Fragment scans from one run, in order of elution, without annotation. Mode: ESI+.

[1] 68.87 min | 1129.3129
	147.066 ... 206
	149.045 ... 700
	150.043 ... 54
	167.055 ... 88
	207.032 ... 203
	209.012 ... 56
	221.084 ... 999
	222.085 ... 222
	225.043 ... 586
	226.042 ... 108
	239.095 ... 320
	240.095 ... 60
	266.999 ... 205
	267.999 ... 61
	281.051 ... 816
	282.051 ... 254
	285.010 ... 420
	286.010 ... 109
	299.062 ... 604
	300.062 ... 187
	326.965 ... 105
	341.018 ... 751
	342.018 ... 315
	344.976 ... 154
	345.978 ... 60
	355.070 ... 988
	356.070 ... 440
	359.029 ... 561
	360.029 ... 246
	400.984 ... 199
	401.985 ... 107
	415.036 ... 280
	416.037 ... 132
	418.994 ... 62
	429.089 ... 189
	430.090 ... 92

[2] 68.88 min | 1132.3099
	147.066 ... 219
	149.045 ... 763
	151.042 ... 137
	207.032 ... 197
	221.084 ... 959
	222.085 ... 307
	223.081 ... 302
	225.043 ... 571
	226.044 ... 178
	227.039 ... 195
	239.095 ... 269
	266.999 ... 166
	281.051 ... 690
	282.051 ... 337
	283.048 ... 312
	285.009 ... 304
	286.011 ... 137
	287.007 ... 169
	299.061 ... 440
	300.062 ... 196
	301.059 ... 200
	341.018 ... 480
	342.018 ... 325
	343.015 ... 467
	355.070 ... 609
	356.070 ... 471
	357.068 ... 527
	358.069 ... 140
	359.029 ... 357
	360.030 ... 244
	361.026 ... 316
	417.034 ... 187
	431.087 ... 130
	552.610 ... 181
	566.623 ... 999
	580.638 ... 190

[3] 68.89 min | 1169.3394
	509.753 ... 89
	532.360 ... 97
	560.279 ... 179
	563.429 ... 97
	586.600 ... 159
	593.749 ... 138
	604.692 ... 193
	754.860 ... 117
	826.003 ... 122
	847.017 ... 131
	885.573 ... 88
	909.107 ... 105
	912.018 ... 93
	936.445 ... 105
	937.931 ... 98
	970.789 ... 93
	987.043 ... 139
	1001.207 ... 133
	1013.073 ... 269
	1027.991 ... 114
	1038.057 ... 111
	1040.146 ... 147
	1046.872 ... 123
	1059.952 ... 100
	1066.034 ... 133
	1083.178 ... 125
	1085.390 ... 232
	1096.170 ... 170
	1110.165 ... 715
	1111.923 ... 295
	1113.018 ... 152
	1125.976 ... 170
	1127.227 ... 111
	1134.978 ... 204
	1152.207 ... 999
	1153.126 ... 732

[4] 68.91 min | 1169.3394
	533.533 ... 62
	558.485 ... 78
	560.515 ... 134
	561.538 ... 74
	564.524 ... 87
	583.536 ... 79
	601.524 ... 64
	603.575 ... 71
	864.869 ... 89
	882.973 ... 82
	912.772 ... 69
	950.933 ... 161
	964.975 ... 65
	966.890 ... 69
	975.251 ... 78
	980.222 ... 65
	995.286 ... 88
	997.127 ... 121
	1011.092 ... 73
	1036.106 ... 121
	1037.262 ... 93
	1052.991 ... 62
	1084.436 ... 234
	1095.172 ... 186
	1098.245 ... 67
	1100.218 ... 76
	1109.023 ... 523
	1109.988 ... 176
	1111.310 ... 465
	1112.113 ... 82
	1125.009 ... 87
	1151.161 ... 999
	1152.033 ... 493
	1152.893 ... 129
	1160.522 ... 107
	1166.656 ... 113

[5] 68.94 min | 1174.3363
	337.259 ... 72
	527.587 ... 68
	540.342 ... 74
	552.876 ... 330
	566.696 ... 811
	568.591 ... 95
	572.608 ... 75
	580.690 ... 78
	594.732 ... 72
	599.577 ... 83
	607.894 ... 254
	608.767 ... 999
	613.716 ... 119
	622.808 ... 982
	648.683 ... 83
	650.785 ... 89
	666.632 ... 92
	902.795 ... 84
	921.695 ... 92
	922.674 ... 71
	989.015 ... 128
	1032.638 ... 173
	1068.260 ... 79
	1077.011 ... 131
	1093.027 ... 103
	1099.972 ... 91
	1101.849 ... 96
	1114.158 ... 219
	1116.493 ... 393
	1119.207 ... 73
	1137.859 ... 149
	1139.067 ... 137
	1156.187 ... 422
	1157.142 ... 269
	1157.750 ... 215
	1165.262 ... 144

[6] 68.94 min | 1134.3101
	147.066 ... 251
	149.045 ... 953
	150.044 ... 211
	151.042 ... 355
	221.085 ... 999
	222.085 ... 520
	223.081 ... 641
	225.043 ... 628
	226.043 ... 269
	227.040 ... 403
	239.095 ... 322
	281.051 ... 633
	282.052 ... 398
	283.049 ... 587
	284.050 ... 212
	285.010 ... 314
	287.007 ... 328
	299.062 ... 430
	300.063 ... 303
	301.059 ... 476
	341.018 ... 437
	342.018 ... 391
	343.016 ... 719
	344.016 ... 285
	355.070 ... 486
	356.071 ... 497
	357.068 ... 820
	358.068 ... 355
	359.032 ... 352
	360.029 ... 253
	361.027 ... 515
	417.035 ... 209
	566.623 ... 297
	567.627 ... 577
	568.630 ... 296
	581.641 ... 218

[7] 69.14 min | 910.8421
	109.101 ... 42
	111.117 ... 23
	184.073 ... 999
	185.077 ... 95
	186.077 ... 41
	199.170 ... 25
	213.185 ... 33
	215.257 ... 22
	227.885 ... 20
	273.765 ... 20
	283.019 ... 37
	378.897 ... 22
	451.451 ... 32
	474.332 ... 21
	479.483 ... 86
	504.340 ... 31
	507.510 ... 31
	648.771 ... 24
	767.986 ... 24
	793.613 ... 53
	850.877 ... 90
	892.896 ... 43

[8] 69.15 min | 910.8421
	423.494 ... 162
	441.370 ... 293
	451.436 ... 388
	455.384 ... 170
	469.357 ... 561
	479.573 ... 741
	493.528 ... 331
	497.442 ... 232
	507.512 ... 469
	525.508 ... 167
	593.457 ... 156
	634.799 ... 177
	635.741 ... 234
	651.626 ... 169
	693.706 ... 304
	707.626 ... 175
	721.699 ... 199
	735.620 ... 493
	749.774 ... 235
	763.793 ... 164
	777.900 ... 122
	805.758 ... 193
	817.657 ... 186
	819.860 ... 117
	825.678 ... 313
	833.696 ... 311
	847.575 ... 276
	850.744 ... 585
	851.786 ... 206
	852.824 ... 580
	853.851 ... 150
	863.575 ... 288
	875.846 ... 368
	892.113 ... 234
	892.940 ... 924
	893.868 ... 999

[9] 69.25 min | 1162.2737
	296.332 ... 16
	297.335 ... 14
	324.362 ... 15
	325.366 ... 15
	563.633 ... 22
	564.636 ... 14
	580.639 ... 408
	581.643 ... 999
	582.646 ... 778
	583.649 ... 188

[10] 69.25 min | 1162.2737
	563.829 ... 14
	581.120 ... 840
	581.839 ... 999
	582.624 ... 603
	583.516 ... 25

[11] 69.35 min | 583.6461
	268.301 ... 75
	269.304 ... 145
	270.307 ... 72
	273.299 ... 15
	296.332 ... 119
	297.335 ... 277
	298.339 ... 165
	299.342 ... 18
	300.327 ... 14
	301.330 ... 29
	302.333 ... 19
	324.363 ... 104
	325.367 ... 264
	326.370 ... 190
	327.373 ... 27
	329.361 ... 30
	330.365 ... 20
	352.395 ... 42
	353.398 ... 128
	354.401 ... 116
	355.404 ... 16
	357.394 ... 13
	564.637 ... 372
	565.640 ... 140
	583.650 ... 999

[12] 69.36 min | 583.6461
	268.995 ... 27
	270.045 ... 35
	271.087 ... 16
	296.735 ... 31
	297.886 ... 110
	299.097 ... 42
	326.107 ... 210
	353.021 ... 19
	354.036 ... 59
	355.053 ... 36
	563.218 ... 21
	565.129 ... 999

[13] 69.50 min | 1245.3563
	491.443 ... 41
	524.619 ... 119
	562.684 ... 50
	580.759 ... 357
	581.875 ... 305
	583.570 ... 50
	591.270 ... 51
	591.930 ... 95
	616.392 ... 103
	646.856 ... 98
	662.820 ... 84
	665.028 ... 999
	665.926 ... 667
	678.902 ... 104
	679.860 ... 53
	732.835 ... 80
	741.715 ... 41
	764.918 ... 64
	832.836 ... 35
	954.716 ... 71
	958.425 ... 42
	995.944 ... 56
	1051.567 ... 57
	1103.270 ... 66
	1114.170 ... 51
	1126.974 ... 144
	1146.109 ... 71
	1149.344 ... 39
	1185.437 ... 74
	1186.093 ... 38
	1209.906 ... 213
	1213.630 ... 39
	1215.015 ... 27
	1227.258 ... 311
	1228.270 ... 92
	1245.355 ... 452

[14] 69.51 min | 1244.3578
	496.789 ... 29
	551.681 ... 26
	580.790 ... 245
	581.792 ... 97
	588.465 ... 50
	605.514 ... 23
	608.682 ... 53
	613.659 ... 55
	646.697 ... 38
	650.781 ... 41
	656.645 ... 29
	661.734 ... 24
	662.797 ... 32
	663.749 ... 37
	664.844 ... 999
	678.956 ... 117
	683.595 ... 21
	784.917 ... 35
	804.689 ... 25
	807.806 ... 23
	850.799 ... 43
	884.901 ... 56
	888.209 ... 39
	905.737 ... 46
	1031.208 ... 37
	1111.920 ... 57
	1146.052 ... 36
	1155.715 ... 48
	1170.388 ... 74
	1172.389 ... 28
	1184.254 ... 87
	1185.224 ... 57
	1203.329 ... 48
	1209.526 ... 110
	1226.115 ... 110
	1227.403 ... 66

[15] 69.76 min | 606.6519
	588.031 ... 76
	588.788 ... 999
	589.761 ... 73

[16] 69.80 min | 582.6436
	563.823 ... 999
	564.857 ... 39

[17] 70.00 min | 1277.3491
	147.066 ... 164
	149.045 ... 837
	167.057 ... 81
	170.818 ... 73
	202.759 ... 69
	207.032 ... 187
	208.027 ... 91
	221.084 ... 999
	222.085 ... 160
	225.043 ... 577
	226.045 ... 82
	239.096 ... 300
	267.001 ... 195
	281.051 ... 855
	282.052 ... 250
	285.010 ... 357
	290.217 ... 70
	299.062 ... 662
	300.062 ... 175
	326.968 ... 144
	341.018 ... 593
	342.018 ... 223
	344.976 ... 184
	355.070 ... 778
	356.070 ... 177
	359.028 ... 444
	360.029 ... 192
	400.982 ... 121
	415.033 ... 337
	416.036 ... 123
	429.095 ... 98
	524.511 ... 78
	550.731 ... 79
	569.547 ... 82
	693.852 ... 69
	757.372 ... 71

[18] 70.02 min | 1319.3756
	401.388 ... 266
	439.303 ... 304
	520.729 ... 324
	562.784 ... 244
	708.891 ... 300
	715.636 ... 264
	723.353 ... 328
	757.553 ... 255
	835.390 ... 251
	838.138 ... 241
	895.967 ... 234
	949.618 ... 272
	957.139 ... 366
	979.729 ... 330
	1033.047 ... 511
	1034.139 ... 345
	1063.646 ... 293
	1068.001 ... 629
	1091.805 ... 334
	1203.128 ... 427
	1218.475 ... 399
	1221.387 ... 271
	1231.382 ... 405
	1232.429 ... 271
	1235.312 ... 398
	1254.401 ... 414
	1259.142 ... 663
	1261.776 ... 512
	1273.471 ... 285
	1279.548 ... 282
	1282.053 ... 431
	1284.101 ... 999
	1284.730 ... 417
	1301.557 ... 690
	1302.414 ... 516
	1317.390 ... 376

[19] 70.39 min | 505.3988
	123.032 ... 54
	125.123 ... 37
	137.119 ... 35
	139.139 ... 35
	151.140 ... 62
	179.116 ... 54
	223.121 ... 40
	253.098 ... 40
	281.086 ... 164
	282.084 ... 100
	283.005 ... 171
	305.261 ... 34
	319.148 ... 41
	323.353 ... 42
	337.364 ... 88
	343.162 ... 35
	379.434 ... 63
	393.474 ... 37
	403.402 ... 33
	415.187 ... 37
	417.192 ... 179
	428.256 ... 33
	435.484 ... 41
	439.518 ... 35
	443.421 ... 47
	445.330 ... 128
	446.538 ... 37
	447.254 ... 214
	448.368 ... 49
	462.445 ... 36
	463.348 ... 35
	469.534 ... 99
	477.566 ... 59
	487.462 ... 999
	488.399 ... 213
	496.883 ... 99

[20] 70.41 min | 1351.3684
	147.066 ... 178
	149.045 ... 897
	207.032 ... 279
	221.084 ... 999
	222.085 ... 137
	225.043 ... 867
	226.043 ... 94
	227.041 ... 77
	239.095 ... 283
	267.001 ... 199
	281.051 ... 952
	282.052 ... 289
	283.049 ... 87
	285.010 ... 423
	299.061 ... 716
	300.062 ... 184
	301.061 ... 131
	309.811 ... 79
	326.965 ... 129
	341.017 ... 709
	342.020 ... 264
	343.016 ... 165
	344.976 ... 183
	355.069 ... 682
	356.073 ... 197
	357.065 ... 118
	359.029 ... 580
	360.031 ... 190
	400.983 ... 243
	402.977 ... 85
	415.040 ... 259
	416.035 ... 121
	841.064 ... 72
	844.676 ... 76
	859.868 ... 74
	1060.003 ... 76

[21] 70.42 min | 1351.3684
	147.066 ... 120
	149.045 ... 745
	167.056 ... 88
	197.144 ... 69
	207.032 ... 279
	209.011 ... 107
	221.084 ... 999
	222.085 ... 171
	225.043 ... 654
	226.042 ... 97
	239.095 ... 269
	266.998 ... 318
	281.051 ... 849
	282.051 ... 237
	285.009 ... 423
	286.012 ... 99
	299.062 ... 784
	300.061 ... 187
	324.987 ... 107
	326.967 ... 85
	335.758 ... 69
	341.018 ... 796
	342.016 ... 277
	344.976 ... 108
	355.071 ... 679
	356.069 ... 233
	359.030 ... 512
	360.027 ... 108
	397.195 ... 71
	400.987 ... 229
	415.037 ... 273
	418.993 ... 113
	694.687 ... 77
	785.664 ... 77
	876.474 ... 74
	1319.081 ... 72

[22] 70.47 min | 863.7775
	95.084 ... 366
	109.101 ... 372
	126.079 ... 322
	139.018 ... 291
	297.028 ... 298
	313.250 ... 305
	313.278 ... 499
	341.306 ... 387
	452.432 ... 319
	536.083 ... 361
	551.480 ... 554
	557.435 ... 312
	595.224 ... 325
	610.630 ... 341
	844.918 ... 999
	845.926 ... 481

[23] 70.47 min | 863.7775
	313.307 ... 440
	339.282 ... 146
	491.733 ... 98
	507.597 ... 178
	525.595 ... 168
	533.547 ... 207
	543.701 ... 104
	549.875 ... 111
	550.755 ... 149
	551.590 ... 937
	552.603 ... 138
	563.721 ... 112
	564.692 ... 370
	565.736 ... 142
	566.661 ... 259
	569.722 ... 254
	576.647 ... 132
	577.662 ... 181
	578.562 ... 142
	579.612 ... 168
	588.854 ... 222
	589.638 ... 127
	590.717 ... 340
	592.722 ... 370
	604.694 ... 214
	606.949 ... 102
	607.691 ... 182
	625.635 ... 114
	803.736 ... 117
	805.847 ... 137
	807.839 ... 703
	808.903 ... 124
	827.719 ... 191
	845.220 ... 846
	845.974 ... 904
	846.928 ... 999

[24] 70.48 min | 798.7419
	495.565 ... 16
	496.520 ... 63
	497.606 ... 52
	523.604 ... 312
	524.595 ... 956
	525.573 ... 999
	539.623 ... 11
	551.633 ... 149
	552.615 ... 570
	553.619 ... 686
	580.714 ... 23
	581.624 ... 30
	779.887 ... 11
	780.878 ... 18

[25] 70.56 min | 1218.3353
	296.332 ... 24
	297.335 ... 19
	352.394 ... 22
	353.398 ... 22
	590.661 ... 12
	591.664 ... 27
	592.668 ... 16
	608.672 ... 448
	609.675 ... 999
	610.678 ... 655
	611.681 ... 107

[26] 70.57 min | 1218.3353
	590.865 ... 10
	591.866 ... 16
	609.058 ... 738
	609.810 ... 999
	610.619 ... 480
	611.673 ... 24

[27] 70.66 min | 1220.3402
	296.332 ... 18
	297.335 ... 28
	298.338 ... 12
	352.394 ... 15
	353.398 ... 24
	354.401 ... 13
	591.663 ... 18
	592.667 ... 26
	593.672 ... 18
	608.672 ... 151
	609.674 ... 641
	610.677 ... 999
	611.681 ... 704
	612.684 ... 209
	613.688 ... 14

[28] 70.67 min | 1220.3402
	592.737 ... 11
	608.920 ... 185
	609.877 ... 755
	610.773 ... 999
	611.690 ... 654
	612.682 ... 164

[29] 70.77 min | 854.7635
	433.429 ... 41
	461.532 ... 26
	487.508 ... 56
	509.582 ... 73
	510.583 ... 87
	515.568 ... 28
	543.570 ... 22
	546.555 ... 24
	550.677 ... 34
	551.700 ... 33
	552.682 ... 35
	569.632 ... 31
	570.598 ... 86
	571.588 ... 212
	572.586 ... 450
	573.592 ... 294
	574.603 ... 196
	575.631 ... 120
	576.597 ... 67
	577.680 ... 55
	578.716 ... 55
	579.701 ... 24
	597.636 ... 368
	598.617 ... 999
	599.613 ... 511
	600.632 ... 344
	601.626 ... 161
	610.670 ... 25
	625.674 ... 40
	626.705 ... 125
	627.678 ... 65
	795.707 ... 74
	796.778 ... 161
	797.972 ... 61
	837.964 ... 196
	838.869 ... 110

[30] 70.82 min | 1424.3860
	295.136 ... 14
	324.997 ... 189
	327.065 ... 86
	341.048 ... 418
	345.019 ... 23
	355.097 ... 839
	359.022 ... 67
	369.124 ... 70
	415.076 ... 100
	429.130 ... 999
	489.156 ... 12
	503.130 ... 460
	577.114 ... 37
	651.233 ... 13
	725.216 ... 11
	1391.148 ... 16
	1406.406 ... 13

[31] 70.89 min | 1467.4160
	324.249 ... 42
	608.777 ... 370
	609.939 ... 30
	763.032 ... 144
	800.769 ... 110
	832.436 ... 189
	859.034 ... 656
	859.823 ... 999
	874.628 ... 54
	878.396 ... 138
	885.500 ... 94
	889.974 ... 38
	987.869 ... 94
	1054.765 ... 157
	1175.629 ... 56
	1177.972 ... 77
	1211.142 ... 88
	1221.624 ... 154
	1242.337 ... 161
	1256.319 ... 38
	1267.536 ... 224
	1272.817 ... 79
	1349.311 ... 60
	1359.965 ... 266
	1366.389 ... 157
	1379.093 ... 66
	1406.467 ... 140
	1407.184 ... 48
	1409.401 ... 82
	1431.414 ... 241
	1449.233 ... 322
	1450.131 ... 87

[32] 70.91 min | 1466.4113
	442.464 ... 58
	590.515 ... 124
	608.870 ... 66
	701.927 ... 83
	827.859 ... 96
	839.860 ... 95
	857.437 ... 68
	858.834 ... 999
	863.778 ... 75
	866.140 ... 59
	877.735 ... 126
	1088.042 ... 57
	1120.482 ... 208
	1169.713 ... 70
	1177.941 ... 72
	1211.990 ... 54
	1220.276 ... 66
	1222.282 ... 80
	1238.312 ... 178
	1244.247 ... 60
	1247.036 ... 51
	1294.665 ... 93
	1308.625 ... 55
	1322.377 ... 55
	1334.396 ... 101
	1352.375 ... 79
	1378.237 ... 60
	1392.575 ... 97
	1398.283 ... 97
	1406.347 ... 160
	1407.464 ... 93
	1408.445 ... 48
	1409.594 ... 51
	1422.242 ... 64
	1448.433 ... 196
	1449.466 ... 85

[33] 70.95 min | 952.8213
	293.266 ... 37
	294.318 ... 23
	311.293 ... 60
	312.272 ... 43
	313.298 ... 10
	315.319 ... 13
	339.345 ... 21
	340.330 ... 12
	341.361 ... 20
	342.370 ... 11
	575.635 ... 13
	603.696 ... 177
	604.786 ... 33
	605.728 ... 481
	606.674 ... 999
	607.648 ... 361
	624.636 ... 20
	625.618 ... 16
	629.681 ... 15
	649.680 ... 49
	650.659 ... 136
	651.648 ... 105
	652.652 ... 131
	653.667 ... 298
	655.651 ... 12
	678.693 ... 24
	679.676 ... 16
	867.861 ... 18
	916.936 ... 15
	917.907 ... 38
	934.880 ... 293
	935.868 ... 538
	936.632 ... 13

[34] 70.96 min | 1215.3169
	590.993 ... 12
	591.827 ... 18
	606.734 ... 939
	607.737 ... 999
	608.772 ... 828
	609.799 ... 845
	610.750 ... 34
	1157.178 ... 14
	1197.196 ... 43

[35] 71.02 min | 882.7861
	95.086 ... 18
	124.999 ... 32
	131.835 ... 19
	138.993 ... 28
	146.982 ... 24
	148.974 ... 16
	162.008 ... 32
	169.892 ... 16
	178.028 ... 24
	179.036 ... 140
	184.073 ... 999
	212.902 ... 15
	264.270 ... 28
	294.875 ... 15
	316.198 ... 18
	364.757 ... 16
	386.807 ... 13
	398.692 ... 17
	420.279 ... 18
	577.516 ... 53
	578.527 ... 45
	599.499 ... 41
	600.502 ... 48
	604.535 ... 24
	625.514 ... 37
	631.391 ... 16
	638.512 ... 17
	702.035 ... 17
	773.173 ... 14
	792.587 ... 16
	823.656 ... 28
	836.854 ... 18
	873.507 ... 19

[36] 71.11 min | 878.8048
	549.666 ... 11
	550.648 ... 21
	551.650 ... 12
	577.742 ... 375
	578.684 ... 999
	579.552 ... 712
	580.286 ... 23
	603.709 ... 150
	604.655 ... 444
	605.609 ... 360
	606.646 ... 15
	632.668 ... 12
	860.923 ... 78
	861.860 ... 170

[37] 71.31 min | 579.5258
	121.039 ... 58
	123.051 ... 107
	124.049 ... 34
	125.056 ... 49
	135.024 ... 156
	136.066 ... 68
	137.055 ... 107
	138.045 ... 38
	139.090 ... 33
	149.070 ... 102
	150.080 ... 55
	151.101 ... 105
	152.082 ... 54
	163.096 ... 65
	165.109 ... 86
	166.129 ... 40
	221.186 ... 62
	222.193 ... 55
	237.156 ... 39
	239.215 ... 541
	240.197 ... 430
	247.218 ... 237
	248.218 ... 217
	249.221 ... 38
	265.246 ... 970
	266.217 ... 999
	267.192 ... 152
	298.325 ... 36
	313.283 ... 167
	314.286 ... 206
	321.309 ... 136
	322.285 ... 197
	323.285 ... 35
	504.542 ... 186
	505.560 ... 35
	522.566 ... 46

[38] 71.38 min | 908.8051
	95.085 ... 73
	97.101 ... 28
	109.101 ... 42
	111.116 ... 24
	121.101 ... 49
	135.117 ... 42
	184.074 ... 54
	247.243 ... 30
	265.253 ... 146
	266.258 ... 26
	305.247 ... 34
	575.503 ... 21
	577.518 ... 26
	578.523 ... 28
	597.486 ... 39
	599.501 ... 20
	601.521 ... 68
	602.523 ... 51
	603.535 ... 881
	604.539 ... 533
	605.553 ... 70
	606.553 ... 47
	623.501 ... 107
	624.505 ... 63
	625.517 ... 999
	626.520 ... 654
	627.533 ... 73
	628.532 ... 47
	629.554 ... 23
	651.533 ... 52
	652.528 ... 29

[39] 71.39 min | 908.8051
	293.269 ... 14
	311.316 ... 35
	563.672 ... 671
	597.623 ... 25
	598.631 ... 14
	599.725 ... 37
	600.672 ... 12
	603.677 ... 79
	604.688 ... 47
	605.690 ... 12
	609.677 ... 81
	623.627 ... 103
	624.701 ... 49
	625.684 ... 999
	626.657 ... 476
	627.665 ... 101
	628.656 ... 34
	635.708 ... 20
	649.621 ... 29
	651.685 ... 215
	652.675 ... 22
	653.684 ... 22
	891.875 ... 302

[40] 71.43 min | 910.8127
	95.086 ... 119
	109.100 ... 86
	184.073 ... 767
	237.070 ... 61
	253.884 ... 73
	265.252 ... 90
	313.250 ... 83
	314.255 ... 120
	339.103 ... 68
	371.458 ... 69
	463.759 ... 73
	479.369 ... 76
	551.492 ... 70
	602.523 ... 165
	603.527 ... 275
	604.538 ... 555
	605.543 ... 703
	606.547 ... 346
	607.575 ... 82
	610.793 ... 66
	625.516 ... 300
	626.518 ... 609
	627.525 ... 999
	628.529 ... 553
	629.531 ... 78
	633.154 ... 72
	715.264 ... 77
	717.313 ... 79
	771.861 ... 61

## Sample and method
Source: Homo sapiens
Instrument: LTQ Orbitrap Velos
Preparation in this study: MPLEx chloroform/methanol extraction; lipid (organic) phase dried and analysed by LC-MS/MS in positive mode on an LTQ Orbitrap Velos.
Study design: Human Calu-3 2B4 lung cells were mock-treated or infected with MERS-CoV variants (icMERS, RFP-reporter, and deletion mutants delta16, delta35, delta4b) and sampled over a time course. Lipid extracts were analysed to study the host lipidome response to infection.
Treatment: MERS-CoV delta4b mutant infection
Time: 18 hours
Material: Calu-3 2B4 cells
Method: lipidomics, positive mode
Data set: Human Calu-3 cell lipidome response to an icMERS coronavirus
